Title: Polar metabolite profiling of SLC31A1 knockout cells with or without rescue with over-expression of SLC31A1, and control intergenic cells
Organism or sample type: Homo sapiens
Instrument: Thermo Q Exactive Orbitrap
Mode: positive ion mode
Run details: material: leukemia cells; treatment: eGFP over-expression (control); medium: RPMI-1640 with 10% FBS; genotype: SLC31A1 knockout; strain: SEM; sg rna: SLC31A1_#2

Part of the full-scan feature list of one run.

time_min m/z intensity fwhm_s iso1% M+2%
9.17 200.165 2.0e5 14 - -
9.17 431.385 1.9e5 14 - -
9.20 323.095 2.5e6 19 - -
9.20 147.069 1.9e6 13 - -
9.20 72.081 1.8e6 45 - -
9.20 130.044 1.6e6 6 - -
9.20 339.108 1.0e6 11 - -
9.20 192.040 9.7e5 11 - -
9.20 345.077 8.7e5 13 - -
9.20 229.118 8.1e5 14 - -
9.20 370.052 6.6e5 8 - -
9.20 73.076 6.1e5 8 - -
9.20 517.121 4.6e5 11 - -
9.20 374.131 4.1e5 13 - -
9.20 187.144 3.8e5 27 - -
9.20 198.095 2.9e5 32 - -
9.20 325.127 2.9e5 10 - -
9.20 97.076 2.8e5 18 - -
9.20 128.082 2.7e5 30 - -
9.20 559.158 2.7e5 8 - -
9.20 141.051 2.6e5 16 - -
9.20 124.041 2.3e5 16 - -
9.20 85.076 2.2e5 40 - -
9.20 89.071 2.2e5 13 - -
9.20 211.119 1.9e5 32 - -
9.20 334.138 1.9e5 11 - -
9.20 160.108 1.8e5 14 - -
9.20 524.119 1.8e5 6 - -
9.23 122.071 2.2e6 43 - -
9.23 144.048 9.1e5 34 - -
9.23 185.032 5.4e5 10 - -
9.23 191.040 4.3e5 10 - -
9.23 686.099 4.0e5 16 - -
9.23 236.136 3.7e5 10 - -
9.23 286.151 3.6e5 14 - -
9.23 195.038 3.1e5 16 - -
9.23 194.052 2.6e5 13 - -
9.23 130.086 2.4e5 26 - -
9.23 183.076 2.3e5 42 - -
9.23 208.014 2.0e5 8 - -
